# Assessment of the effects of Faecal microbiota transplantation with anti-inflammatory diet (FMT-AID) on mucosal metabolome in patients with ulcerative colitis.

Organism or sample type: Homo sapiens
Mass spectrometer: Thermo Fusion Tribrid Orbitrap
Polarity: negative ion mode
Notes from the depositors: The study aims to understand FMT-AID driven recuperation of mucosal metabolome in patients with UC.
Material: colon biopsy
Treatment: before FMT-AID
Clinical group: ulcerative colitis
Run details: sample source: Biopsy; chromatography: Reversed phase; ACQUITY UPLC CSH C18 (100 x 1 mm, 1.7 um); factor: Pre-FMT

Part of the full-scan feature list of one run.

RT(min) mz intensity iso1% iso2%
10.95 514.2779 3.8e4 - -
10.95 463.2917 1.9e4 - -
10.95 666.0602 1.8e4 - -
10.95 165.0192 1.0e4 - -
10.95 463.2832 9.4e3 - -
10.95 535.3072 9.2e3 - -
10.95 563.3357 8.6e3 - -
10.98 725.4026 4.6e4 - -
10.98 635.4797 3.7e4 - -
10.98 327.2542 2.1e4 - -
10.98 303.2003 2.0e4 - -
10.98 329.2700 1.5e4 - -
10.98 321.2203 1.4e4 - -
10.98 672.4977 1.3e4 - -
10.98 670.4735 1.3e4 - -
10.98 185.1183 1.2e4 - -
10.98 379.2165 1.0e4 - -
10.98 140.0352 8.4e3 - -
10.98 769.5036 8.3e3 - -
10.98 279.2331 6.8e3 - -
11.01 473.2828 1.1e5 33 -
11.01 522.2839 9.7e4 26 -
11.01 417.2413 8.9e4 - -
11.01 483.2730 8.6e4 - -
11.01 391.2257 8.1e4 24 -
11.01 546.3931 7.7e4 31 -
11.01 383.1897 5.3e4 - -
11.01 764.5245 5.3e4 - -
11.01 421.2269 4.9e4 - -
11.01 451.2831 4.8e4 - -
11.01 353.2006 4.4e4 - -
11.01 788.5454 4.3e4 46 -
11.01 738.5085 4.0e4 49 -
11.01 419.2570 4.0e4 27 -
11.01 470.1978 4.0e4 25 -
11.01 328.1834 3.6e4 - -
11.01 375.2308 3.6e4 - -
11.01 714.5085 3.2e4 41 -
11.01 740.5249 3.2e4 - -
11.01 423.2519 2.8e4 - -
11.01 531.2731 2.6e4 - -
11.01 401.2464 2.4e4 - -
11.01 776.5452 2.4e4 49 -
11.01 325.1748 2.3e4 - -
11.01 435.2881 2.3e4 - -
11.01 381.2471 2.2e4 - -
11.01 342.1993 2.0e4 - -
11.01 433.2725 1.9e4 - -
11.01 745.5507 1.7e4 - -
11.01 431.1951 1.6e4 - -
11.01 775.5977 1.6e4 - -
11.01 294.1834 1.5e4 - -
11.01 456.9728 1.5e4 - -
11.01 412.1926 1.5e4 - -
11.01 365.2701 1.3e4 - -
11.01 771.5192 1.2e4 - -
11.01 593.4788 1.1e4 - -
11.01 559.3045 1.1e4 - -
11.01 447.2518 1.1e4 - -
11.01 507.3697 1.0e4 - -
11.01 746.5138 1.0e4 - -
11.01 461.3273 9.9e3 - -
11.01 339.2538 9.6e3 - -
11.01 701.5132 9.2e3 - -
11.01 124.0402 8.2e3 - -
11.01 787.5327 8.0e3 - -
11.01 167.0349 7.2e3 - -
11.04 584.5267 9.7e4 - -
11.04 614.3468 7.2e4 - -
11.04 283.2644 7.0e4 22 -
11.04 449.2676 4.2e4 - -
11.04 91.0055 2.7e4 - -
11.04 503.2658 2.4e4 - -
11.04 748.5303 2.2e4 59 -
11.04 325.2749 2.2e4 - -
11.04 692.6206 2.0e4 49 -
11.04 398.3279 2.0e4 - -
11.04 381.3377 1.8e4 - -
11.04 467.3144 1.3e4 - -
11.04 181.0635 1.2e4 - -
11.04 596.5263 1.2e4 - -
11.04 499.3090 1.1e4 - -
11.04 319.1915 1.1e4 - -
11.04 227.1290 1.1e4 - -
11.04 760.5141 9.3e3 - -
11.04 600.5213 8.9e3 - -
11.04 175.0782 8.8e3 - -
11.04 477.2987 8.3e3 - -
11.04 762.5087 7.5e3 - -
11.07 568.4948 5.4e4 40 -
11.07 494.3620 4.5e4 26 -
11.07 257.2124 3.5e4 - -
11.07 670.2892 2.3e4 - -
11.07 325.2384 1.8e4 - -
11.09 480.3099 9.1e4 25 -
11.09 626.2770 5.6e4 - -
11.09 612.2616 3.1e4 - -
11.09 584.3568 1.7e4 - -
11.09 820.5186 1.6e4 - -
11.12 947.6123 1.1e5 - -
11.12 271.2280 8.8e4 18 -
11.12 452.2971 5.0e4 - -
11.12 299.0312 4.2e4 - -
11.12 540.4714 3.3e4 - -
11.12 973.6281 1.4e4 - -
11.15 368.2808 8.0e4 - -
11.15 552.2039 3.9e4 - -
11.15 653.4062 2.7e4 - -
11.15 313.2751 2.1e4 - -
11.15 113.0692 1.6e4 - -
11.15 301.2387 7.1e3 - -
11.18 173.5383 7.0e4 - -
11.18 513.3225 6.7e4 32 -
11.18 452.3004 4.4e4 - -
11.18 463.2834 7.9e3 - -
11.21 852.5769 1.0e5 52 17
11.21 701.4276 5.7e4 - -
11.21 655.4223 5.4e4 - -
11.21 554.4792 4.2e4 33 -
11.21 353.3062 9.4e3 - -
11.21 522.3931 8.3e3 - -
11.21 112.0232 8.2e3 - -
11.24 652.2928 3.0e4 - -
11.24 598.3364 2.0e4 - -
11.24 790.5616 1.6e4 - -
11.24 527.3213 1.1e4 - -
11.24 787.5333 9.4e3 - -
11.24 154.9741 8.9e3 - -
11.24 291.1603 8.9e3 - -
11.27 731.4050 7.1e4 40 27
11.27 556.3179 5.4e4 - -
11.27 77.2697 4.8e4 - -
11.27 741.4338 4.3e4 - -
11.27 506.3253 3.7e4 - -
11.27 448.2836 2.8e4 - -
11.27 486.2865 2.1e4 - -
11.27 558.3147 1.8e4 - -
11.30 478.2737 7.1e4 - -
11.30 999.6434 5.0e4 - -
11.30 478.1812 4.7e4 - -
11.30 90.9941 3.5e4 - -
11.30 478.2689 2.3e4 - -
11.30 239.1290 9.3e3 - -
11.30 156.0665 6.8e3 - -
11.33 173.5382 7.3e4 - -
11.33 578.2194 6.9e4 37 -
11.33 957.5966 4.0e4 - -
11.33 437.3273 2.6e4 - -
11.33 119.5731 2.0e4 - -
11.33 614.2691 1.6e4 - -
11.33 462.2996 1.2e4 - -
11.33 526.3057 1.2e4 - -
11.33 133.0141 1.2e4 - -
11.33 100.9447 8.4e3 - -
11.33 558.4658 7.7e3 - -
11.36 616.3623 1.1e5 36 -
11.36 361.2153 4.7e4 - -
11.36 608.2521 2.9e4 - -
11.36 91.0133 2.9e4 - -
11.36 484.2763 2.3e4 - -
11.36 719.5352 1.8e4 - -
11.36 511.3040 1.8e4 - -
11.36 187.9418 1.7e4 - -
11.36 281.2488 1.4e4 - -
11.36 298.2471 1.4e4 - -
11.36 492.3103 1.2e4 - -
11.36 464.3744 1.1e4 - -
11.36 100.9352 1.0e4 - -
11.36 183.0299 9.0e3 - -
11.36 250.1450 8.7e3 - -
11.36 746.5130 7.2e3 - -
11.39 778.5611 1.0e5 51 13
11.39 434.3044 3.1e4 - -
11.39 791.5646 1.0e4 - -
11.39 479.2656 8.2e3 - -
11.39 125.0355 7.6e3 - -
11.39 112.9990 6.7e3 - -
11.42 436.3005 8.9e4 25 -
11.42 344.2808 4.7e4 - -
11.45 486.2991 1.2e5 26 -
11.45 536.2087 9.6e4 29 -
11.45 873.5747 8.8e4 50 -
11.45 437.2680 4.8e4 21 -
11.45 566.2415 4.3e4 - -
11.45 109.0705 2.5e4 - -
11.45 327.2906 2.4e4 - -
11.45 414.1361 1.5e4 - -
11.45 520.3778 9.5e3 - -
11.48 401.1428 4.1e4 - -
11.48 436.3797 3.8e4 - -
11.48 488.1513 3.2e4 - -
11.48 431.1756 2.9e4 - -
11.48 409.2724 2.7e4 - -
11.48 369.2049 2.5e4 - -
11.48 325.2172 2.0e4 - -
11.48 572.2584 1.8e4 - -
11.48 257.2277 1.7e4 - -
11.48 321.2435 1.5e4 - -
11.48 450.2713 1.2e4 - -
11.51 468.3097 9.3e4 24 -
